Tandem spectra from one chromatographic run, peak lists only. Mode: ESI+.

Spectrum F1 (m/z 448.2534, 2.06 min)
+++ 30-100%: 169.0278, 318.1555, 413.2624, 430.4272, 431.2510
++ 5-30%: 97.0511, 99.0464, 109.1074, 113.0806, 115.0303, 122.9930, 156.9883, 371.0996, 448.2525

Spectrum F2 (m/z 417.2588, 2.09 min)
+++ 30-100%: 383.1142, 401.2054
++ 5-30%: 97.0550, 99.0324, 111.1330, 113.0679, 123.0690, 157.1437, 288.2250, 341.2051, 355.2254, 358.2503, 373.1538, 400.3464

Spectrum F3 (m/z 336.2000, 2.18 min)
+++ 30-100%: 318.2371, 319.1948
++ 5-30%: 97.1242, 113.1507, 115.0586, 123.1041, 131.1038, 137.1716, 222.0811, 248.1887, 276.2066, 278.2072, 285.1545, 301.2683

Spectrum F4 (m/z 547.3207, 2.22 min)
+++ 30-100%: 417.2754, 528.6752, 529.4496, 530.3050, 547.3276
++ 5-30%: 343.2009, 449.1462, 459.2913, 473.3518, 487.3035, 489.5241, 503.2632, 511.4018, 512.4058

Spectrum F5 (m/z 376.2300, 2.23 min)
+++ 30-100%: 99.0635, 157.0893, 341.1348, 359.2194
++ 5-30%: 97.0897, 113.0624, 115.0721, 123.1111, 169.1393, 171.0995, 299.2047, 313.1786, 331.2924, 358.3424

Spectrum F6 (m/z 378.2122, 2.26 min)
+++ 30-100%: 99.0710, 343.2070, 360.2543, 361.1748
++ 5-30%: 97.1160, 101.1408, 111.0798, 113.1217, 115.1009, 123.0678, 141.1076, 157.0429, 248.2172, 315.1747

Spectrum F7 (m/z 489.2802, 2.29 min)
+++ 30-100%: 471.2967, 472.2647, 480.7838
++ 5-30%: 255.2123, 283.1237, 359.2386, 391.0019, 401.2679, 426.3669, 431.3849, 443.3392, 453.1707, 454.2972, 470.3370

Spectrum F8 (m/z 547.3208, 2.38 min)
+++ 30-100%: 529.2683, 530.2208, 547.3225
++ 5-30%: 417.2396, 459.3608, 503.3749, 511.2796, 512.3453, 528.5703
+ 0-5%: 177.1656, 265.2323, 487.4051, 489.2214, 538.9562

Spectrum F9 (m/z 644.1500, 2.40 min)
+++ 30-100%: 609.3947, 612.2468, 625.5546, 626.5913, 627.3769, 635.2652
++ 5-30%: 260.1783, 342.2176, 513.2828, 514.2936, 522.3931, 584.5156, 616.2620, 636.0535

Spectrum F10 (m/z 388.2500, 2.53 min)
+++ 30-100%: 133.0858, 177.1120, 371.2274
++ 5-30%: 221.1381, 283.1749, 327.2020
+ 0-5%: 115.0749, 127.0751, 169.0857, 183.0624, 239.1483, 255.1220, 256.1232, 328.0844

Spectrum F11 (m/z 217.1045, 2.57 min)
+++ 30-100%: 155.1585, 161.1549, 171.2095, 173.2029, 175.1853, 199.1221
++ 5-30%: 105.0854, 133.0766, 135.0782, 156.9998, 158.0305, 176.0194, 181.0853, 189.2406

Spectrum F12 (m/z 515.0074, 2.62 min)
+++ 30-100%: 104.9921, 186.9953, 268.9983
+ 0-5%: 268.9168

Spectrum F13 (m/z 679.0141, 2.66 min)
+++ 30-100%: 186.9953, 268.9981
++ 5-30%: 104.9920, 268.9166, 350.9181
+ 0-5%: 351.0004

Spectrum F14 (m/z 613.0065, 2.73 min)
+++ 30-100%: 554.9823, 568.9949
++ 5-30%: 448.9660, 483.2379, 530.9867, 553.4243
+ 0-5%: 253.1235, 295.1240, 325.1992, 367.1617, 369.2228, 425.3113, 581.2557, 583.9720

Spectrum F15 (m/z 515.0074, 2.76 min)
+++ 30-100%: 104.9920, 186.9952, 268.9981
++ 5-30%: 268.9157
+ 0-5%: 186.9134

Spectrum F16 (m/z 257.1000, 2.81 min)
+++ 30-100%: 159.0752, 174.9932, 238.9970
++ 5-30%: 139.1475, 151.0879, 167.2116, 169.1709, 173.1581, 183.1308, 185.1811, 197.0915, 211.1897, 213.2127, 225.2311

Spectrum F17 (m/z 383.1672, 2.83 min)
+++ 30-100%: 123.0230, 137.0319, 237.1393, 251.0922, 253.1612, 295.1666, 301.1327, 309.1300, 323.1958, 325.2046, 365.2613
++ 5-30%: 181.1186, 209.1534, 269.2109

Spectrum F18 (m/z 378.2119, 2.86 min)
+++ 30-100%: 97.1238, 99.0354, 101.1147, 113.0645, 115.1537, 123.1042, 157.0997, 248.1871, 318.2639, 343.2440, 359.3310, 360.2506, 361.1964
++ 5-30%: 289.3019

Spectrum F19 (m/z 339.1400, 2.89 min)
+++ 30-100%: 209.0918, 251.0964, 279.1313, 321.2204
++ 5-30%: 123.0460, 137.0647, 193.1180, 225.1035, 239.2229, 265.2596, 281.2166, 293.2480, 303.2471, 322.2177

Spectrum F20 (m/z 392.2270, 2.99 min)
+++ 30-100%: 357.1871, 374.2791, 375.1932
++ 5-30%: 97.0625, 99.0257, 113.0564, 115.1128, 123.1204, 156.9972, 329.3039, 337.0821, 341.2659, 356.3007, 373.4568

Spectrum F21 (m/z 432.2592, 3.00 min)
+++ 30-100%: 97.0649, 98.9839, 99.0440, 113.0593, 123.0807, 125.0235, 169.0861, 235.1751, 253.2886, 373.1675, 415.2148
++ 5-30%: 220.2059, 286.0802

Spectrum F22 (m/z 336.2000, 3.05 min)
+++ 30-100%: 318.2368, 319.1826
++ 5-30%: 113.0922, 115.1336, 123.1018, 131.1543, 141.0191, 247.2347, 248.2450, 266.1251, 276.2897, 277.0778, 300.2709, 301.2354

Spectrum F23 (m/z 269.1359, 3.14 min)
+++ 30-100%: 251.2066
++ 5-30%: 123.1594, 127.1122, 169.0932, 181.1884, 191.2241, 195.0962, 209.1227, 211.2311, 223.1378, 227.1607, 233.1827, 237.1862
+ 0-5%: 205.1603

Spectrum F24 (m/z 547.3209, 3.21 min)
+++ 30-100%: 417.1774, 528.7403, 529.4176, 530.3094
++ 5-30%: 285.2450, 343.1796, 357.2910, 449.0098, 459.3741, 487.2312, 489.2403, 503.3871, 511.2809, 512.3898

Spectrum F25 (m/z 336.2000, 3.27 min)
+++ 30-100%: 318.2187, 319.2566
++ 5-30%: 97.1027, 99.1036, 111.1199, 115.0251, 123.1228, 204.1531, 222.2396, 248.2037, 276.1888, 277.2413, 290.2896, 300.3684

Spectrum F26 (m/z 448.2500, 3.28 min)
+++ 30-100%: 318.1855, 413.2260, 431.2480
++ 5-30%: 97.0516, 99.0511, 109.0483, 113.0678, 115.0572, 123.1361, 141.0687, 157.0407, 169.0638, 371.3221, 429.4366

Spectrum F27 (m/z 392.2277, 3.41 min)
+++ 30-100%: 357.2370, 374.3550, 375.2899
++ 5-30%: 97.0973, 99.0397, 111.1412, 113.0865, 115.1086, 123.0686, 127.1648, 141.1002, 157.0925, 169.1214, 373.3225

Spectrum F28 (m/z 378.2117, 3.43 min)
+++ 30-100%: 97.0318, 99.1333, 111.1179, 115.1311, 141.1321, 157.0563, 248.2695, 342.9802, 360.2827, 361.1984
++ 5-30%: 101.1283, 113.1375, 123.1122, 171.1945

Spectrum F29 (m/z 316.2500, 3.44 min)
+++ 30-100%: 257.1945
++ 5-30%: 85.0676, 155.1227, 299.1781
+ 0-5%: 144.1914, 239.1630, 281.1381, 298.2979

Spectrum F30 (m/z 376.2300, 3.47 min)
+++ 30-100%: 99.0312, 157.0174, 341.1805, 359.1857
++ 5-30%: 97.0613, 113.0586, 115.1381, 123.0247, 141.1162, 169.0611, 299.2032, 331.2758, 357.2096, 358.2705

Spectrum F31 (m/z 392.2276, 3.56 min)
+++ 30-100%: 357.2029, 374.2791, 375.2344
++ 5-30%: 97.0970, 99.0974, 113.0499, 115.1063, 123.1366, 157.1440, 262.2109, 329.2665, 341.2591, 356.0765, 373.2565

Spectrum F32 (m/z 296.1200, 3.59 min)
+++ 30-100%: 277.2263, 278.2197, 279.2153
++ 5-30%: 137.1736, 171.1858, 235.2402, 237.2331, 249.2549, 250.2230, 253.0884, 259.2118, 260.2594, 261.2418
+ 0-5%: 123.1418

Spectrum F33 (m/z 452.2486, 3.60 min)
+++ 30-100%: 98.9870, 113.0879, 433.3017, 434.3550, 435.3339
++ 5-30%: 111.0430, 115.0827, 123.0749, 157.0915, 392.2430, 393.2419, 394.2304, 416.3311, 443.7872

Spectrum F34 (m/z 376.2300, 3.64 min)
+++ 30-100%: 99.0287, 157.0750, 341.1245, 359.1818
++ 5-30%: 97.0990, 111.0707, 113.0330, 115.1321, 123.0897, 141.0815, 169.1753, 299.2245, 331.2693, 358.3898

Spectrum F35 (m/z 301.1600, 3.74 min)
+++ 30-100%: 240.2322
++ 5-30%: 133.0212, 151.1098, 159.1160, 186.8476, 215.0382, 239.9493, 255.1099, 255.2149, 272.0600, 283.1329, 283.1715, 283.2078

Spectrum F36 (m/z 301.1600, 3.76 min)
+++ 30-100%: 240.2440, 283.1339
++ 5-30%: 123.1321, 187.2118, 213.1613, 215.1829, 241.0625, 243.0629, 245.2074, 255.2271, 259.2716, 265.2543, 273.2950, 284.1678

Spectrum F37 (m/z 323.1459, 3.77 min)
+++ 30-100%: 305.2035
++ 5-30%: 123.0626, 179.2076, 193.0923, 209.1594, 223.1171, 235.1717, 251.1140, 263.0876, 265.1603, 277.1710, 287.1579, 304.3784, 306.2400

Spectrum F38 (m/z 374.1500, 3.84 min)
+++ 30-100%: 374.1556
++ 5-30%: 176.0817
+ 0-5%: 148.0501, 177.0854

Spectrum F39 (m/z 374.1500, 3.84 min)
+++ 30-100%: 357.2383
++ 5-30%: 169.1416, 176.0697, 177.1111, 239.1850, 297.1934, 311.3379, 323.2795, 329.2061, 339.2367, 355.2498, 356.3385
+ 0-5%: 141.0638, 157.1563

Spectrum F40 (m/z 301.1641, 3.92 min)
+++ 30-100%: 240.2314, 283.2040
++ 5-30%: 115.1357, 161.0965, 193.7674

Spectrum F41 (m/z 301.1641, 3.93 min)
+++ 30-100%: 283.2104, 284.1419
++ 5-30%: 153.1611, 213.1406, 215.1509, 231.1641, 240.2654, 241.0378, 243.2156, 245.0926, 255.1989, 259.1968, 265.1725, 273.2207

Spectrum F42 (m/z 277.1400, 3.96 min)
+++ 30-100%: 149.0213, 203.0173, 205.0500, 259.1803
++ 5-30%: 217.1159, 219.1786, 221.0704, 241.1288, 260.1413
+ 0-5%: 165.1433, 179.1385, 181.1032, 231.2202, 235.2189

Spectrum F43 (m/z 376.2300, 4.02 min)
+++ 30-100%: 99.0465, 157.0831, 341.0640, 358.4283, 359.2274
++ 5-30%: 97.0959, 111.0636, 113.1355, 115.0649, 123.1335, 133.1525, 169.1739, 313.3170, 357.3657

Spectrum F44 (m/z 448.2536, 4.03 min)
+++ 30-100%: 318.2745, 430.3667, 431.2219
++ 5-30%: 97.0658, 99.0287, 113.1098, 115.1393, 123.0668, 157.0188, 169.1061, 371.1894, 392.1366, 413.2629, 429.4697

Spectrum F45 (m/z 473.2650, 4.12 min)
+++ 30-100%: 455.3033, 456.3117
++ 5-30%: 255.1404, 283.3036, 329.1655, 341.2638, 343.2765, 385.2405, 413.3318, 415.2491, 427.3542, 437.3042, 438.3256, 454.3707

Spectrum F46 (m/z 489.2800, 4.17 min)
+++ 30-100%: 471.2459, 472.3003, 480.8326
++ 5-30%: 244.2441, 245.2908, 359.2784, 375.4234, 401.4086, 429.3026, 431.3757, 433.2082, 443.4066, 453.4132, 454.3942

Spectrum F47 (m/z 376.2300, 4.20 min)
+++ 30-100%: 99.0250, 157.0478, 341.2020, 359.2161
++ 5-30%: 97.1273, 113.1348, 115.0493, 123.1477, 132.0820, 141.1284, 169.0925, 246.1990, 299.1256, 358.3528

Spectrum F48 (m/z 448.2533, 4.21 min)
+++ 30-100%: 318.1748, 392.1475, 430.3519, 431.2357
++ 5-30%: 97.0850, 109.0426, 113.0093, 123.0856, 141.0686, 157.1317, 169.0515, 371.2253, 413.2976, 429.4042

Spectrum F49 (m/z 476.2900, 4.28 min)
+++ 30-100%: 459.3062
++ 5-30%: 113.0150, 123.0860, 157.1133, 346.2611, 399.2530, 440.3817, 441.3312, 457.3660, 458.4528
+ 0-5%: 99.1227, 215.2188, 401.2715, 413.3611

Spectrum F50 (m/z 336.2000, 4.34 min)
+++ 30-100%: 318.2556, 319.1683
++ 5-30%: 97.1183, 99.1149, 115.0087, 123.1566, 164.1726, 222.1528, 258.1972, 276.2141, 278.2850, 290.2796, 300.1613, 301.2560

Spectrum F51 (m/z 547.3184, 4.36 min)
+++ 30-100%: 417.2276, 528.6586, 529.3935, 530.2838
++ 5-30%: 269.0955, 449.0477, 459.2490, 485.3191, 487.1390, 489.3058, 503.3733, 511.2221, 512.3349, 538.8383

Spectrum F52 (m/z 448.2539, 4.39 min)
+++ 30-100%: 318.2075, 392.1123, 413.2717, 430.4081, 431.2291
++ 5-30%: 97.0972, 99.0109, 113.0462, 115.0255, 123.1541, 157.0561, 169.0661, 391.0547, 429.3560

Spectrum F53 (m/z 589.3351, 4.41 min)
+++ 30-100%: 459.4075, 571.3467, 572.4426
++ 5-30%: 329.2328, 399.2021, 401.2849, 485.2947, 491.3564, 501.4066, 513.4293, 529.3381, 531.3907, 545.3663, 554.4474

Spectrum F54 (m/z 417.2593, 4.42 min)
+++ 30-100%: 401.2160
++ 5-30%: 97.0288, 99.0020, 111.0705, 113.1524, 123.1195, 157.0556, 341.1687, 355.3792, 383.2153, 400.3628
+ 0-5%: 169.1224, 358.2422, 367.2690

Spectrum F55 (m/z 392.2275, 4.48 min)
+++ 30-100%: 113.0539, 157.0891, 357.2349, 374.3316, 375.2264
++ 5-30%: 97.1222, 99.0531, 114.9994, 125.0539, 169.1812, 171.1919, 329.3003, 332.3276, 373.4199

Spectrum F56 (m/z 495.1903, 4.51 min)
+++ 30-100%: 439.1292
++ 5-30%: 369.2043
+ 0-5%: 195.0989, 313.1391, 365.1921, 383.0773, 435.3080, 439.7735, 477.3458

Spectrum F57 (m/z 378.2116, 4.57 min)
+++ 30-100%: 97.0352, 99.0290, 101.0990, 111.1335, 113.0514, 114.9795, 123.0486, 141.1786, 157.0023, 248.2565, 343.2054, 360.2552, 361.2593
++ 5-30%: 318.2969

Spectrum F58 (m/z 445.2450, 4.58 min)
+++ 30-100%: 427.2208, 428.2812, 429.0745
++ 5-30%: 313.2578, 315.2307, 333.1725, 357.2270, 385.3242, 387.2709, 399.2627, 400.3368, 409.2848, 410.3179, 436.8581

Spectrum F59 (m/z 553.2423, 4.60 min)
+++ 30-100%: 495.2460
++ 5-30%: 309.2080, 351.2206, 365.2311, 423.2292, 463.4242, 465.3093, 479.4239, 493.3325, 517.4193, 534.5514, 535.3726
+ 0-5%: 307.2921, 439.3532

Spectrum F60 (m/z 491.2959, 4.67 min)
+++ 30-100%: 362.2773, 457.3495, 473.4151, 474.4098, 475.2662
++ 5-30%: 113.0786, 123.0007, 157.0569, 248.1354, 399.7379, 425.4617, 431.4190, 432.3080, 434.3233

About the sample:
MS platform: LTQ Velos ETD
Method: LC-MS/MS lipidomics positive mode
Run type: pooled QC
Title: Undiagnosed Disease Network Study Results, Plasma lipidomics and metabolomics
